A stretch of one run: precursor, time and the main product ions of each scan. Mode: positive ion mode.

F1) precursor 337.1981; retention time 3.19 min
strong (>30%): 337.199
medium (5-30%): 335.184
weak (<5%): 318.176 313.052 305.171 279.148 262.188 209.118 183.098 133.064

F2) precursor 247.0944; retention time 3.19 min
strong (>30%): 247.096 238.097 227.092
medium (5-30%): 238.033 236.116 198.140 192.066 191.105 156.138 97.099

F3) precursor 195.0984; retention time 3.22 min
strong (>30%): 195.097
medium (5-30%): 184.094 177.129 177.080 176.117 174.052 154.087 145.031 135.038 121.098

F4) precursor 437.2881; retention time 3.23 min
strong (>30%): 437.289 435.269 435.237
medium (5-30%): 377.227 307.202 265.141
weak (<5%): 435.175 263.130 249.145 187.108

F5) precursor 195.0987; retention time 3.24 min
strong (>30%): 195.099
medium (5-30%): 166.090 162.075 159.087 151.114 151.074 149.128 137.094 125.055 93.066

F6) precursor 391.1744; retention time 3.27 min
strong (>30%): 391.176 373.223
medium (5-30%): 389.191 355.208 262.122 245.139 231.125 203.129 171.113 153.086

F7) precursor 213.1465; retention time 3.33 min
strong (>30%): 213.146
medium (5-30%): 150.062 149.059
weak (<5%): 201.093 195.137 194.164 177.133 176.151 136.118 124.035

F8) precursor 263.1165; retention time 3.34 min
strong (>30%): 261.110
medium (5-30%): 263.118

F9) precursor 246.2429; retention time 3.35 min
strong (>30%): 246.243
weak (<5%): 239.112 228.229 227.133 209.157 209.070 171.095 155.107 125.096 105.031

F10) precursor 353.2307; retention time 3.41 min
strong (>30%): 353.230
medium (5-30%): 351.208
weak (<5%): 335.188 333.210 258.105 224.102 195.137 185.080 125.091 121.099

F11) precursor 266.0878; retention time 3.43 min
strong (>30%): 253.017 105.031
medium (5-30%): 254.017 235.012 231.138 212.984 197.007 163.074 150.984 125.094

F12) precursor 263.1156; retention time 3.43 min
strong (>30%): 261.110
medium (5-30%): 263.116

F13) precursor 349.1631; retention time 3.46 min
strong (>30%): 349.162 347.149
medium (5-30%): 233.082 181.049
weak (<5%): 314.179 305.212 304.170 293.208 286.142 215.037

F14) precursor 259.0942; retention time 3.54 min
strong (>30%): 259.094
weak (<5%): 227.094

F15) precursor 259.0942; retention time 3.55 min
strong (>30%): 259.094
weak (<5%): 164.083

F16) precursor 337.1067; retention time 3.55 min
strong (>30%): 337.104
medium (5-30%): 335.218
weak (<5%): 335.154 319.149 273.148 263.169 261.112 243.132 193.120 167.104

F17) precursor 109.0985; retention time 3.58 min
strong (>30%): 109.098
medium (5-30%): 98.513
weak (<5%): 81.067

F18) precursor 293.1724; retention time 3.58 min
strong (>30%): 293.174 235.130 177.088 123.039
medium (5-30%): 277.211 277.178 183.096 151.111 151.066 111.078

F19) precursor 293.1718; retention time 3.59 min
strong (>30%): 293.170 183.098 123.040
medium (5-30%): 277.220 275.201 251.123 235.130 193.118 159.116 119.084

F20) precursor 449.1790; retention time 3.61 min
strong (>30%): 449.178
medium (5-30%): 447.269 447.236
weak (<5%): 429.245 351.216 333.095 245.138 227.124 193.120 133.062

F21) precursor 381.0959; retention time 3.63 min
strong (>30%): 381.095
medium (5-30%): 379.244 379.206 345.248 343.259 329.252 233.079 207.134 183.138 149.058

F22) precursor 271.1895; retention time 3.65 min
strong (>30%): 271.188
medium (5-30%): 269.222 263.087 262.108 253.137 252.201 173.067 155.105 109.103 97.056

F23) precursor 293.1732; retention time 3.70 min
strong (>30%): 293.177 277.205 165.078
medium (5-30%): 278.206 275.199 183.101 175.097 164.068 149.093 123.038

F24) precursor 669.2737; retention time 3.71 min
strong (>30%): 669.272
medium (5-30%): 667.352 610.253 609.250 549.235 490.210 353.100 337.107 227.141
weak (<5%): 550.232

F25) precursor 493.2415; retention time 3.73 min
strong (>30%): 493.241
medium (5-30%): 491.304 491.264
weak (<5%): 490.249 477.301 475.303 475.270 473.264 284.137 261.115

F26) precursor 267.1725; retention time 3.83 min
strong (>30%): 250.140 211.107 155.049 82.985
medium (5-30%): 250.843 249.146 231.187 222.193 185.049 151.067

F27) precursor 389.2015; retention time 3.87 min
strong (>30%): 266.129 238.096 210.065 191.037 163.006
medium (5-30%): 363.057 247.102 182.031 154.003 140.004

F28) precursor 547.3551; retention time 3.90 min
strong (>30%): 545.343 545.292 529.335 387.243 359.249 337.105 335.087
medium (5-30%): 371.239 369.234 233.084

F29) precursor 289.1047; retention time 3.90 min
strong (>30%): 289.102
medium (5-30%): 275.119 271.169 241.130 219.121 193.119 183.100 141.016 93.068 85.099

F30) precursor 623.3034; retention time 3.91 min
strong (>30%): 623.305 621.418
medium (5-30%): 621.346 620.381 558.019 540.008 477.991 475.992 393.973 269.935

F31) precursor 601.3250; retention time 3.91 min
strong (>30%): 598.332 583.310 413.217 365.137 261.112 227.128 175.130 117.089
medium (5-30%): 599.358 415.239

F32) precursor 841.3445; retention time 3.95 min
strong (>30%): 841.346
medium (5-30%): 782.325 781.325 721.305
weak (<5%): 839.447 783.319 722.309 661.291 601.257 339.197

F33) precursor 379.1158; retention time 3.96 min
strong (>30%): 379.116
medium (5-30%): 377.235 377.192 247.133 183.137 163.071
weak (<5%): 218.118 211.167 203.103 125.058

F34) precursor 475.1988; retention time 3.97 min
strong (>30%): 193.085 163.075 149.058 149.022
medium (5-30%): 473.304 415.190 275.132 150.061 117.090 89.056

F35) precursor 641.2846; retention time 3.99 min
strong (>30%): 641.282
medium (5-30%): 639.465 639.352 471.193 453.240 453.174 228.135 227.129 227.058 175.093

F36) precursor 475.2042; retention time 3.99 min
strong (>30%): 475.209 473.247 163.075 149.059 149.023
medium (5-30%): 472.248 415.186 355.167 295.120 164.081

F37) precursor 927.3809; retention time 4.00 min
strong (>30%): 927.382
medium (5-30%): 868.360 867.360 807.339
weak (<5%): 869.358 809.339 808.353 747.324 485.256 209.156

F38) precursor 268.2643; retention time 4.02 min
strong (>30%): 268.265
weak (<5%): 251.199 249.177 247.036 237.095 233.154 214.150 211.202 189.047 137.129

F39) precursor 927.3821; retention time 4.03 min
strong (>30%): 927.382
medium (5-30%): 868.363 867.363
weak (<5%): 923.497 869.365 808.346 807.343 747.320 567.254 371.329

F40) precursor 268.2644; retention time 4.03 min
strong (>30%): 268.263
weak (<5%): 251.202 251.088 246.090 199.035 179.177 125.092 117.066 107.082 95.082

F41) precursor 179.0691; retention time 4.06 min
strong (>30%): 179.070 121.026
medium (5-30%): 175.128 175.096 119.077 105.030

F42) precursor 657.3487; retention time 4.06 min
strong (>30%): 639.344 469.239 415.230 397.223 227.129
medium (5-30%): 657.358 621.324 470.254 416.240 335.221

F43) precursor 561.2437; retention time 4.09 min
strong (>30%): 561.245 559.328 501.222
medium (5-30%): 558.336 541.319 505.309 447.272 321.109 259.163 149.134

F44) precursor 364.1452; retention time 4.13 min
strong (>30%): 359.144 341.132 313.259 290.178 252.215 250.152 249.150 229.943 136.919 109.098

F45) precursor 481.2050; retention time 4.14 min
strong (>30%): 481.202
medium (5-30%): 479.298 461.329 421.178 361.156 237.148 209.153 179.118 163.073 149.059

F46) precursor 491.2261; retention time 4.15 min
strong (>30%): 334.097
medium (5-30%): 491.228 475.105 335.101 149.057

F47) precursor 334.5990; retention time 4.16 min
strong (>30%): 150.061 149.058
medium (5-30%): 267.057 197.013 179.000 105.030
weak (<5%): 285.067 215.025 160.989 151.062

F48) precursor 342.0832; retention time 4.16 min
strong (>30%): 283.027 149.058 105.030
medium (5-30%): 342.082 284.028 281.032 265.014 238.999 163.073 106.034

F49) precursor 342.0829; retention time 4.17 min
strong (>30%): 283.026 149.058 105.031
medium (5-30%): 342.083 284.027 281.031 265.013 238.999 163.073 150.063

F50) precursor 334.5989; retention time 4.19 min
strong (>30%): 150.062 149.058
medium (5-30%): 267.053 215.022 197.013 179.001 151.063 105.031
weak (<5%): 285.063 273.076

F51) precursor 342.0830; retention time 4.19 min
strong (>30%): 283.027 149.058 105.030
medium (5-30%): 342.083 340.113 284.030 281.032 265.017 238.999 163.075

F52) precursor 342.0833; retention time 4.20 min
strong (>30%): 283.027 149.058 105.030
medium (5-30%): 342.081 340.113 284.029 265.013 239.002 163.074 106.032

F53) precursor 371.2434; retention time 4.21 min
strong (>30%): 371.242 149.059
medium (5-30%): 369.197 319.112 268.265 189.113 171.096 127.109 125.094 105.028

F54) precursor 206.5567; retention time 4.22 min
strong (>30%): 105.030
medium (5-30%): 204.048 197.038 197.008 195.046 184.005 175.104 135.110 106.039 95.073

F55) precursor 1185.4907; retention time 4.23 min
strong (>30%): 1185.491
medium (5-30%): 1125.476
weak (<5%): 1127.463 1126.530 1126.475 1066.441 1065.454 1006.431 886.384 564.300

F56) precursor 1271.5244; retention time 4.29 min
strong (>30%): 1271.529
medium (5-30%): 1211.508 1151.477
weak (<5%): 1267.591 1213.516 1212.515 1152.479 1092.482 1091.467 972.438

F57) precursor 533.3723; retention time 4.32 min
strong (>30%): 533.371
medium (5-30%): 531.367
weak (<5%): 530.343 530.309 421.335 337.114 249.108 193.089 134.092 131.054

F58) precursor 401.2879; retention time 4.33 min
strong (>30%): 401.288
weak (<5%): 399.309 399.281 399.081 357.996 346.154 345.152 289.068 282.279 271.069

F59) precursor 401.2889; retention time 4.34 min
strong (>30%): 401.288
weak (<5%): 399.306 399.244 345.146 282.284

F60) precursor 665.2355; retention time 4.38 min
strong (>30%): 663.431 351.122 337.106
medium (5-30%): 352.125 338.110
weak (<5%): 353.136 339.111 133.084

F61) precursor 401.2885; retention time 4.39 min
strong (>30%): 401.288 296.296
medium (5-30%): 297.297
weak (<5%): 399.361 298.305

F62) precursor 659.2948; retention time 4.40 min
strong (>30%): 345.180
medium (5-30%): 346.186 337.106
weak (<5%): 338.111 289.116

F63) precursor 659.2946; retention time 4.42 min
strong (>30%): 345.182 337.106
medium (5-30%): 347.160 346.182 338.109 89.056
weak (<5%): 657.413 365.137 291.096 177.106

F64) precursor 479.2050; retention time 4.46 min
strong (>30%): 479.205
medium (5-30%): 477.275
weak (<5%): 477.319 476.306 476.279 460.253 362.131 234.087 223.135 168.056

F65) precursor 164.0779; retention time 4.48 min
strong (>30%): 164.077 105.030
medium (5-30%): 106.034

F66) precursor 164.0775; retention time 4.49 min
strong (>30%): 164.078 105.030
medium (5-30%): 106.034

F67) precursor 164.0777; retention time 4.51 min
strong (>30%): 164.076 105.031
medium (5-30%): 106.034

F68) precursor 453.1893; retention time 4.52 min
strong (>30%): 453.189
weak (<5%): 451.299 437.348 317.193 273.168 255.158 217.105 163.133 155.068 145.121

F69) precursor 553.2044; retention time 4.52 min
strong (>30%): 553.205
medium (5-30%): 551.320 333.095 193.084 149.058
weak (<5%): 551.661 551.574 550.318 150.061 133.085

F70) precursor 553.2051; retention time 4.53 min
strong (>30%): 553.205
medium (5-30%): 551.655 551.324 149.058
weak (<5%): 551.566 388.304 333.095 193.085 177.110 133.084

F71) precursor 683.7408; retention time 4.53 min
strong (>30%): 683.734
medium (5-30%): 682.075 681.738 681.395 366.142 365.135 338.109 337.105 177.110 133.084

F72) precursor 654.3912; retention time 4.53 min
strong (>30%): 654.384
medium (5-30%): 652.725 652.386 652.042 291.232 188.105 177.111 166.088 133.085 89.056

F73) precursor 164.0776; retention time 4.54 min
strong (>30%): 164.077 105.031
medium (5-30%): 106.034

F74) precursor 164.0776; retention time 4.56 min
strong (>30%): 164.078 105.030
medium (5-30%): 106.034

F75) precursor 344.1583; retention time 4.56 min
strong (>30%): 163.074
medium (5-30%): 164.078 105.031

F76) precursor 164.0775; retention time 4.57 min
strong (>30%): 164.078 105.031
medium (5-30%): 106.034

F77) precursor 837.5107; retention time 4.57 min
strong (>30%): 837.500
medium (5-30%): 835.522 835.019 177.111 133.084
weak (<5%): 834.493 291.233 247.206 221.139 89.056

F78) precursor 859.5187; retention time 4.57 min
strong (>30%): 859.513
medium (5-30%): 857.536 857.032 177.111 133.084
weak (<5%): 856.508 291.232 247.206 221.139 89.057

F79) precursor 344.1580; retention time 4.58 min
strong (>30%): 163.074
medium (5-30%): 164.077 105.031

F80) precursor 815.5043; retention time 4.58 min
strong (>30%): 813.508 813.005 812.476 291.233 221.138 177.111 133.084 89.057
medium (5-30%): 265.165 247.207

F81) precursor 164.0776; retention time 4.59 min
strong (>30%): 164.078 105.031
medium (5-30%): 106.034

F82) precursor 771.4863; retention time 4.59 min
strong (>30%): 769.481 768.977 768.453 291.233 221.139 177.111 133.084 89.056
medium (5-30%): 247.206 243.153

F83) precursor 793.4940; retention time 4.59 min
strong (>30%): 791.498 790.991 790.462 291.232 221.138 177.111 133.084 89.056
medium (5-30%): 247.206 243.152

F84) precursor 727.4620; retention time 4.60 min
strong (>30%): 725.453 724.951 291.232 243.152 221.139 199.125 177.111 133.084 89.056
medium (5-30%): 265.165

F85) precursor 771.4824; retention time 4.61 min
strong (>30%): 769.982 769.479 768.975 768.454 291.233 265.166 221.138 177.112 133.084 89.056

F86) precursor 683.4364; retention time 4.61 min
strong (>30%): 681.430 680.926 291.233 265.165 243.152 221.138 199.125 177.111 133.084 89.056

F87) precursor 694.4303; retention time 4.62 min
strong (>30%): 694.431 407.204 291.233 232.129 210.116 188.103 177.112 166.090 133.085 89.056

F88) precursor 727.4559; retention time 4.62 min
strong (>30%): 725.453 724.951 724.426 291.232 265.164 221.137 177.111 133.084 89.056
medium (5-30%): 243.151

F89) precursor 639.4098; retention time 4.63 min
strong (>30%): 637.402 636.899 291.234 243.152 221.139 199.125 177.111 155.098 133.084 89.056

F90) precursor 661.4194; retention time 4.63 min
strong (>30%): 659.418 658.914 658.387 291.233 243.152 221.139 199.125 177.112 133.084 89.056

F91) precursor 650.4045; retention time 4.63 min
strong (>30%): 650.404 451.231 291.232 254.144 232.131 188.103 177.111 166.089 133.084 89.056

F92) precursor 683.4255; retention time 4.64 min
strong (>30%): 681.429 680.927 291.232 221.138 177.112 133.084 89.057
medium (5-30%): 680.398 243.152 199.126

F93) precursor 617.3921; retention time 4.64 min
strong (>30%): 615.390 614.889 614.361 291.234 243.151 221.139 199.126 177.112 133.084 89.056

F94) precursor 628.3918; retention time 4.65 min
strong (>30%): 451.231 333.217 291.232 210.116 188.102 177.112 166.090 144.075 133.084 89.056

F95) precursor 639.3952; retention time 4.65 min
strong (>30%): 637.402 636.901 636.375 291.233 221.139 199.126 177.112 165.089 133.084 89.056

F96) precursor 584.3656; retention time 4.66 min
strong (>30%): 581.332 291.234 254.144 232.129 210.116 188.102 177.111 166.089 133.084 89.056

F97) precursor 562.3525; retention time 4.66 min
strong (>30%): 291.233 247.207 232.131 210.116 188.101 177.110 166.089 133.084 89.056 85.097

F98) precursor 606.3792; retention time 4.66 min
strong (>30%): 291.233 247.204 232.130 210.116 188.103 177.111 166.089 144.075 133.084 89.056

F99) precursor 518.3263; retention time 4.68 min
strong (>30%): 495.256 451.228 407.202 291.233 247.204 210.117 177.112 133.084 89.056 85.098

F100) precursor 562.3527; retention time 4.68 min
strong (>30%): 291.233 232.131 210.118 188.102 177.112 166.089 144.074 133.083 89.056 85.099

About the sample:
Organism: Homo sapiens
Acquired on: maXis
Clinical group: healthy
Material: skin
Title: DrugMetabolism
Keywords: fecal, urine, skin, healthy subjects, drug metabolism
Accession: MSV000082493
